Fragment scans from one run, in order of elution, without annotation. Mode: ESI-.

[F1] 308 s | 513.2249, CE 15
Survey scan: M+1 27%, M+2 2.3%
mz,Relative
150.069,25
157.085,8
175.023,8
179.107,25
325.178,16
336.192,14
337.198,51
338.200,23
451.224,8
513.226,100

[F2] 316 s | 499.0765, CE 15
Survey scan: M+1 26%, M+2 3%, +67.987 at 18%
mz,Relative
151.003,56
203.070,18
221.076,24
301.068,95
302.072,18
308.019,22
308.028,57
323.048,100
324.052,38
499.076,80

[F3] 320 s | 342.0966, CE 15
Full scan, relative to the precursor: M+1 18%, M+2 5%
mz,Relative
135.044,12
262.142,100
263.146,17
342.095,23

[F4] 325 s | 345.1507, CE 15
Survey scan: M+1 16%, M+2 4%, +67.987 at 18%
mz,Relative
109.039,8
113.025,13
124.005,8
149.058,9
164.940,10
175.024,8
262.143,7
279.125,8
283.208,14
345.154,100

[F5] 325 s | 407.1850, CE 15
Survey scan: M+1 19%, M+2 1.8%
mz,Relative
85.027,39
129.091,20
217.073,18
224.061,15
231.151,14
231.158,15
259.168,33
342.098,31
345.186,16
407.184,100

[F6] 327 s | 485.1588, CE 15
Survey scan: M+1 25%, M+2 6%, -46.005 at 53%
mz,Relative
85.029,15
167.034,11
180.042,11
218.092,8
234.087,10
235.100,13
272.126,100
273.129,35
274.130,21
485.162,30

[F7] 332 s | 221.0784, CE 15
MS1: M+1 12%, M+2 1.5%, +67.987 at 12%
mz,Relative
127.077,73
164.862,50
183.865,100
221.081,60

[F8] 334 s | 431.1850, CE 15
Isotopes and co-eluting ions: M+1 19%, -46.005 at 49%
mz,Relative
130.054,29
152.075,33
152.085,40
216.099,32
235.096,26
253.033,23
266.178,29
302.070,25
385.163,47
431.184,100

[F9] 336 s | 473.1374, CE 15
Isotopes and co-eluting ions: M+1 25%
mz,Relative
107.049,8
113.025,20
121.066,12
189.055,17
253.120,25
254.127,8
261.078,7
297.110,100
298.114,21
473.137,43

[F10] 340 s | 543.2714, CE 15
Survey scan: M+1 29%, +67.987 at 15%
mz,Relative
75.009,1
85.030,1
113.024,1
337.235,1
425.250,1
461.133,2
462.137,1
525.264,1
526.264,1
543.271,100

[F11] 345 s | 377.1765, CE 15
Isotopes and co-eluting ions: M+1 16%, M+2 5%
mz,Relative
130.965,13
174.953,9
183.135,13
201.148,100
202.150,29
202.154,9
243.029,8
299.119,11
347.180,9
377.178,54

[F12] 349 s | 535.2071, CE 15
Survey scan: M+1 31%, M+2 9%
mz,Relative
87.006,51
299.155,45
317.871,45
345.085,51
347.169,40
360.180,66
361.175,90
425.030,44
426.742,44
535.205,100

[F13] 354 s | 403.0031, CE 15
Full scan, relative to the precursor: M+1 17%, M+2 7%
mz,Relative
127.052,13
151.004,46
152.005,9
227.127,15
269.151,10
308.025,48
323.048,100
324.052,27
325.057,10
403.005,100

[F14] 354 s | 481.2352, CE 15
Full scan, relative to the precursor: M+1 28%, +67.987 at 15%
mz,Relative
113.022,15
159.045,7
187.038,9
271.122,8
272.127,100
273.129,12
307.144,8
347.167,10
419.106,8
481.241,7

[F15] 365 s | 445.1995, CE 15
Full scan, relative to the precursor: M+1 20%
mz,Relative
85.029,37
87.044,18
113.024,28
193.034,11
269.172,100
270.176,15
271.186,10
272.126,40
319.090,11
445.198,48

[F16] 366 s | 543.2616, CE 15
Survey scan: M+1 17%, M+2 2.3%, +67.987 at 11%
mz,Relative
163.075,48
223.089,29
360.046,29
369.216,31
400.240,27
475.146,100
475.156,61
476.153,49
502.578,39
543.262,43

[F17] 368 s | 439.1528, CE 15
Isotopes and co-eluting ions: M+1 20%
mz,Relative
85.029,7
113.025,13
149.060,6
150.068,6
193.033,8
204.113,6
219.137,100
220.139,19
263.125,31
264.130,6

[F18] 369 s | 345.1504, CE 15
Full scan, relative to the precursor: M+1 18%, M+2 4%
mz,Relative
79.960,13
80.965,13
106.981,12
113.024,9
124.006,12
197.019,11
262.088,10
263.183,10
299.711,10
345.149,100

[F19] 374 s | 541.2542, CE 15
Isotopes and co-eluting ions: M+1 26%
mz,Relative
85.030,1
113.024,2
247.168,1
275.199,2
334.206,1
335.218,3
336.221,1
510.234,1
522.232,1
541.254,100

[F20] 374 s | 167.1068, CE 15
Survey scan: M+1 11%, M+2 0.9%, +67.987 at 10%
mz,Relative
63.552,100

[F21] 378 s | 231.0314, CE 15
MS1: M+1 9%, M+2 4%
mz,Relative
122.036,31
150.064,10
151.076,100
151.080,31
163.075,15
165.976,18
167.108,68
189.094,18
207.102,17
231.031,19

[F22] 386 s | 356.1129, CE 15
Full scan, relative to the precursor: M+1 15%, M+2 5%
mz,Relative
135.045,10
276.158,100
277.161,18
356.113,40

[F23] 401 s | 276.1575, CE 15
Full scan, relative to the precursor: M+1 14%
mz,Relative
72.038,2
122.037,9
123.041,3
135.045,28
136.048,4
191.068,7
192.075,3
203.067,4
228.809,3
276.157,100

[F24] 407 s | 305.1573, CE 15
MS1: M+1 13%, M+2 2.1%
mz,Relative
79.958,85
91.100,67
136.050,51
165.101,51
169.060,49
225.871,76
226.834,60
247.135,100
260.167,75
261.144,76

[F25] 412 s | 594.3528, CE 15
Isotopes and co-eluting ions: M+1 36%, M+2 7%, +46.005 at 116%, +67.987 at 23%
mz,Relative
116.927,3
222.110,7
389.265,3
391.280,16
392.278,2
418.222,3
509.267,3
510.270,4
551.313,5
594.354,100

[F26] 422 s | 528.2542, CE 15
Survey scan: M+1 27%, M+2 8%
mz,Relative
448.299,100
449.303,28
450.306,4
528.254,71

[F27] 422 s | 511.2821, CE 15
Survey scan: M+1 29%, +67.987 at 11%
mz,Relative
113.025,2
245.191,2
299.235,2
335.180,2
337.240,3
339.251,2
427.520,2
451.264,2
493.270,2
511.282,100

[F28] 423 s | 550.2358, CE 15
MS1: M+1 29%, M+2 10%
mz,Relative
85.029,2
96.961,7
245.110,2
245.115,3
289.102,5
377.228,4
465.130,2
483.213,2
507.241,3
550.236,100

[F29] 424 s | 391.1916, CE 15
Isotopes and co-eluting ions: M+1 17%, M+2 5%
mz,Relative
93.035,16
121.044,21
169.124,29
215.155,20
296.127,34
297.133,100
298.139,19
312.161,28
313.161,28
391.191,17

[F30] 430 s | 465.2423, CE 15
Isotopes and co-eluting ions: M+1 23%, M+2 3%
mz,Relative
75.008,1
85.030,2
113.024,2
287.198,1
289.214,1
331.224,1
347.218,1
447.231,2
448.235,1
465.242,100

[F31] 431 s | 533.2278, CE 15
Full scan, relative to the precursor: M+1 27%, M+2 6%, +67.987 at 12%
mz,Relative
465.242,100
466.245,25
467.257,4
533.223,9

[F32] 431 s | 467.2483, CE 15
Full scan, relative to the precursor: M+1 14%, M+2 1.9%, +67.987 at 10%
mz,Relative
96.960,100
114.027,7
116.928,14
159.079,7
241.158,9
291.156,7
293.209,9
442.395,8
459.495,6
467.251,66

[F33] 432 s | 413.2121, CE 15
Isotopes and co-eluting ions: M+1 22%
mz,Relative
113.023,5
239.164,4
369.170,100
370.173,17
413.213,9

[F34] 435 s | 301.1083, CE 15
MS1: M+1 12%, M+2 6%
mz,Relative
148.052,13
164.085,51
165.085,16
191.108,11
220.145,54
221.151,43
221.157,48
222.157,29
287.838,14
301.109,100

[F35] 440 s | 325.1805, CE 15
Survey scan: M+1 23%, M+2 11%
mz,Relative
119.050,17
170.005,5
183.011,90
184.015,8
225.056,5
325.180,100

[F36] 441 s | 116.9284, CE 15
mz,Relative
60.859,14
75.421,18
99.926,100
116.927,34

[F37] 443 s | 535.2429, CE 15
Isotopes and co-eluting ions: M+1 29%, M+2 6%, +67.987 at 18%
mz,Relative
81.083,32
315.192,32
333.172,34
355.256,65
466.243,98
467.253,100
468.259,83
469.272,41
489.200,36
492.114,30

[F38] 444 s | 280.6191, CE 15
mz,Relative
96.961,75
109.012,53
153.092,73
161.903,33
177.902,47
224.063,61
243.878,100
247.808,41
263.069,39
263.165,47

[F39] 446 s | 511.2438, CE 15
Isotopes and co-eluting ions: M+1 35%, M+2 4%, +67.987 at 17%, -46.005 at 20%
mz,Relative
96.961,5
193.082,6
388.315,12
432.305,100
433.309,34
446.283,5
465.242,15
466.249,5
511.244,15

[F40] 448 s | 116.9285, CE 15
mz,Relative
59.452,44
99.928,40
100.002,72
116.928,100

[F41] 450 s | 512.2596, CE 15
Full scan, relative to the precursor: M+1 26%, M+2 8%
mz,Relative
388.315,7
432.305,97
433.308,31
434.311,4
465.241,7
466.245,5
512.259,100

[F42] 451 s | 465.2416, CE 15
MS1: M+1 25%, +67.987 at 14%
mz,Relative
75.010,2
85.029,1
99.011,1
111.010,1
113.023,2
184.877,1
287.200,1
303.104,1
447.238,2
465.241,100

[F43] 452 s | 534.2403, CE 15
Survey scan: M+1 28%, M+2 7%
mz,Relative
96.959,6
100.933,3
112.985,3
303.840,3
388.180,3
401.413,5
437.232,3
465.243,13
477.253,3
534.242,100

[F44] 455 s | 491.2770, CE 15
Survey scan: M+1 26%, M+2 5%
mz,Relative
85.031,30
113.022,32
284.133,15
315.251,73
316.254,20
317.173,21
317.214,19
431.094,15
447.124,81
491.281,100

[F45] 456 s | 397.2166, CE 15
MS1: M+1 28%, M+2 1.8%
mz,Relative
126.878,37
148.923,37
195.030,46
221.153,35
244.885,39
279.232,38
286.841,27
305.081,27
353.196,38
397.219,100

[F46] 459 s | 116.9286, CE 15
mz,Relative
51.076,14
64.942,31
99.926,88
101.925,33
116.930,100

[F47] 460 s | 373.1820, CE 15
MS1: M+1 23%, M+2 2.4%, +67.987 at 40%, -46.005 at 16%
mz,Relative
113.023,19
148.912,18
197.154,100
198.156,33
204.136,21
242.805,33
242.872,19
261.843,20
310.017,20
329.225,37

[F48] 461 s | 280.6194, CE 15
mz,Relative
78.908,37
96.959,100
99.947,29
100.926,78
132.930,41
156.046,45
209.024,21
212.945,26
217.883,36
235.133,23

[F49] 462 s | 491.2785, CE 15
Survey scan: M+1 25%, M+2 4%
mz,Relative
297.243,7
313.235,6
315.251,27
316.252,15
361.830,6
411.286,4
425.249,10
429.284,10
473.272,3
491.279,100

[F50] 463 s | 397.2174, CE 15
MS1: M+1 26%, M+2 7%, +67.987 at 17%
mz,Relative
79.957,21
102.934,17
116.931,18
131.038,26
132.937,38
216.832,18
219.174,29
221.154,35
289.107,23
397.218,100

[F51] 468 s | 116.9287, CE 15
mz,Relative
99.925,100
99.929,76
100.113,49
101.125,14
116.929,13

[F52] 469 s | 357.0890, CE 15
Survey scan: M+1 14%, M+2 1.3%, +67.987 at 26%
mz,Relative
115.921,100
206.900,56
213.956,56
289.178,94

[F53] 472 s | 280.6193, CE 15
mz,Relative
79.960,44
96.960,99
129.902,24
178.063,23
234.082,51
251.046,24
252.047,22
267.079,100
268.079,46
269.094,31

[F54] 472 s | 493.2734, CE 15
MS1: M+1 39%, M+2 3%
mz,Relative
145.050,8
175.026,14
276.871,11
305.081,10
331.225,12
358.204,9
368.140,9
400.420,8
449.319,8
493.276,100

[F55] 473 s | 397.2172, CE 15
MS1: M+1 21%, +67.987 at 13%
mz,Relative
85.028,11
102.932,10
113.024,26
223.168,13
254.909,9
268.895,9
312.997,9
330.098,9
387.731,9
397.217,100

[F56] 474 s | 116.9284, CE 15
mz,Relative
99.927,100
103.958,11

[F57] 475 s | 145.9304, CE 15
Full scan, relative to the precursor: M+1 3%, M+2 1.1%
mz,Relative
83.932,91
87.222,100
91.626,65

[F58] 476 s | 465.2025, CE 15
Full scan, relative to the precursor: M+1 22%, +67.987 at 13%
mz,Relative
174.867,26
188.877,38
287.760,31
326.854,52
351.300,19
397.218,100
398.216,25
399.227,19
401.226,26
439.327,48

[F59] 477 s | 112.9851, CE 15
mz,Relative
66.799,27
69.616,37
70.282,15
99.925,100
102.470,20

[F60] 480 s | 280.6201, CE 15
mz,Relative
95.044,40
95.953,100
163.921,56
163.926,86
166.865,44
181.046,88
209.023,58
246.130,58
248.833,70
270.086,44

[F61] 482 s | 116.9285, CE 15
mz,Relative
81.908,13
82.018,19
87.015,12
89.078,8
97.025,6
99.926,100
100.924,11
110.964,12
116.927,43

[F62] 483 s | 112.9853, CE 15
mz,Relative
77.692,26
99.923,45
99.926,100

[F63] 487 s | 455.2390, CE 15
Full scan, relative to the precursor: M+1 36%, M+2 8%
mz,Relative
96.961,13
143.955,3
145.929,5
213.874,3
225.082,5
250.841,4
324.108,2
343.807,3
376.221,2
455.238,100

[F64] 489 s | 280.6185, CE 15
mz,Relative
79.958,82
96.959,100
111.011,56
130.089,50
162.059,82
170.155,71
225.058,47
244.837,56
251.109,100
269.085,82

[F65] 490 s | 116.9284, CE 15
mz,Relative
60.984,41
63.962,21
78.950,52
99.926,100
100.926,44
116.926,49

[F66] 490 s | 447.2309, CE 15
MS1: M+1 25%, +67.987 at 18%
mz,Relative
116.925,4
174.955,4
187.007,5
205.102,8
232.829,7
265.824,9
325.246,5
388.202,5
433.956,6
447.233,100

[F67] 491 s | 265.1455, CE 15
mz,Relative
79.960,16
84.933,13
91.055,20
95.954,15
96.960,20
99.928,36
188.034,13
229.970,42
265.145,100

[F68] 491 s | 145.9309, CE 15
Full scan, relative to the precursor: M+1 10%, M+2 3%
mz,Relative
100.924,100

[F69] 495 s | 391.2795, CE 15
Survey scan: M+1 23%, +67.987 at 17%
mz,Relative
152.916,15
176.020,28
183.009,43
236.820,18
296.811,43
325.182,100
326.177,17
332.784,15
372.225,40
374.226,28

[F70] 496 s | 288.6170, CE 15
mz,Relative
79.957,15
80.966,37
96.961,100
155.880,14
211.861,16
226.871,30
228.847,59
258.073,38

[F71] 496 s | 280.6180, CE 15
mz,Relative
109.847,74
147.901,53
167.052,50
199.852,63
199.995,100
203.036,63

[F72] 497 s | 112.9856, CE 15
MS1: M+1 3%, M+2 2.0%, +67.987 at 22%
mz,Relative
99.927,100

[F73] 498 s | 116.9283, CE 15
mz,Relative
96.053,23
99.925,85
99.975,15
99.990,22
100.115,11
100.925,44
105.141,12
116.928,100

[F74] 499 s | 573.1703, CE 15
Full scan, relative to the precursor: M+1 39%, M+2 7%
mz,Relative
78.959,9
116.927,5
315.169,7
378.867,6
437.699,7
479.188,12
509.203,28
509.725,5
510.206,23
573.169,100

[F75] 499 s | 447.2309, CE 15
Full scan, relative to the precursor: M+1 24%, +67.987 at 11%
mz,Relative
100.934,48
116.926,50
169.160,52
232.826,45
294.928,47
340.154,40
381.746,39
386.021,65
429.225,53
447.237,100

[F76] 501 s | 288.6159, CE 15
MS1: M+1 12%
mz,Relative
102.071,41
121.026,78
127.892,100
200.165,59
202.819,59
212.183,45
227.844,57
232.983,41
243.981,59
251.935,43

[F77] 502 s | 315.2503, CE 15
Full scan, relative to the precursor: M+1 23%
mz,Relative
100.930,72
108.900,61
112.983,69
208.865,100
224.879,97
245.116,78
269.126,97
272.876,81
280.109,86
315.254,79

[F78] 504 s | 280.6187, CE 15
mz,Relative
96.958,56
110.040,100
147.910,44
159.893,58
183.016,33
184.015,46
197.029,38
202.869,31
236.076,58
240.195,52

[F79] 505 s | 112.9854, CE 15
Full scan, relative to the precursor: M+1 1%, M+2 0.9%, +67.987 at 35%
mz,Relative
99.925,100
100.135,33

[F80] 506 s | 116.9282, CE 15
mz,Relative
52.942,13
57.004,27
74.985,25
78.918,17
79.065,11
81.990,10
94.060,8
99.926,100
100.931,22
116.927,15

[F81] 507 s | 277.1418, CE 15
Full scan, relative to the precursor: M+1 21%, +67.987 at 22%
mz,Relative
79.957,100
142.028,68
206.856,88
215.907,72
234.919,72

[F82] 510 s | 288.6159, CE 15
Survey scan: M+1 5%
mz,Relative
96.959,55
132.903,48
142.983,66
152.902,100
153.920,59
176.858,76

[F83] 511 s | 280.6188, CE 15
mz,Relative
119.049,61
120.054,22
145.894,25
160.889,28
183.012,100
217.832,22
222.841,54
266.785,67

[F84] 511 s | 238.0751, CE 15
mz,Relative
96.958,34
123.033,58
132.902,40
132.906,100
147.900,29
148.901,34
150.055,29
150.912,37
166.912,56
207.040,54

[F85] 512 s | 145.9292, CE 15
mz,Relative
99.923,100

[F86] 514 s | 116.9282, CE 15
mz,Relative
51.970,13
59.076,11
83.931,11
91.904,21
99.926,100
100.925,29
112.885,11
116.928,32

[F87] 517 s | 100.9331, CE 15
mz,Relative
99.925,100

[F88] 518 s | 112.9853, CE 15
mz,Relative
57.403,25
65.767,39
71.329,16
79.400,22
89.795,24
90.206,30
97.935,27
99.926,100
101.051,35
111.424,16

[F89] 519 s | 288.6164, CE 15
mz,Relative
96.961,65
106.978,100
112.143,96
155.950,100
178.781,87
232.172,65
283.201,78

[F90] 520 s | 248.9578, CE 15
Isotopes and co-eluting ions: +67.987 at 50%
mz,Relative
157.902,100
234.008,83

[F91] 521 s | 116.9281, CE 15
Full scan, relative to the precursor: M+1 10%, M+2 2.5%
mz,Relative
86.113,18
91.001,39
96.936,20
99.926,100
100.078,12
100.924,13
102.042,35
104.999,24
116.926,24
116.930,19

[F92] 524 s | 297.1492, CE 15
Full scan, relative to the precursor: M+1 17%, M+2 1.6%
mz,Relative
119.050,19
183.012,73
184.010,5
185.009,11
197.027,39
197.173,5
199.023,9
233.187,7
283.119,5
297.149,100

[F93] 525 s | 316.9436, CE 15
mz,Relative
96.955,43
116.931,100
163.040,49
199.848,97
226.872,46

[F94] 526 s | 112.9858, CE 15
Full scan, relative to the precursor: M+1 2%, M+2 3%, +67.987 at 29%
mz,Relative
55.056,14
60.992,16
68.031,10
71.957,12
88.964,13
99.926,100

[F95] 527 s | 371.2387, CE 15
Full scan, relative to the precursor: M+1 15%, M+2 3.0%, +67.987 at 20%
mz,Relative
120.921,10
138.031,8
215.030,9
279.231,6
283.204,7
297.240,70
303.192,6
309.153,6
315.251,100
316.255,12

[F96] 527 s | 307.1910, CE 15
mz,Relative
96.959,40
157.900,16
176.898,11
183.012,60
197.030,18
199.169,95
240.113,11
250.795,18
293.148,12
307.187,100

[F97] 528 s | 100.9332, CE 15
mz,Relative
99.926,100

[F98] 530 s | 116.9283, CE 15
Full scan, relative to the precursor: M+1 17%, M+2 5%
mz,Relative
99.926,100
101.920,7
101.928,8
116.926,11
116.930,27

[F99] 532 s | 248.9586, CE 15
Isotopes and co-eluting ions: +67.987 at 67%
mz,Relative
121.034,26
154.930,15
196.808,95
196.863,33
197.089,100
197.145,24
232.831,15
242.290,20

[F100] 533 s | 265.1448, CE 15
mz,Relative
79.957,6
95.951,4
96.961,87
163.071,4
265.145,100

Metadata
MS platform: Waters SYNAPT G2-S
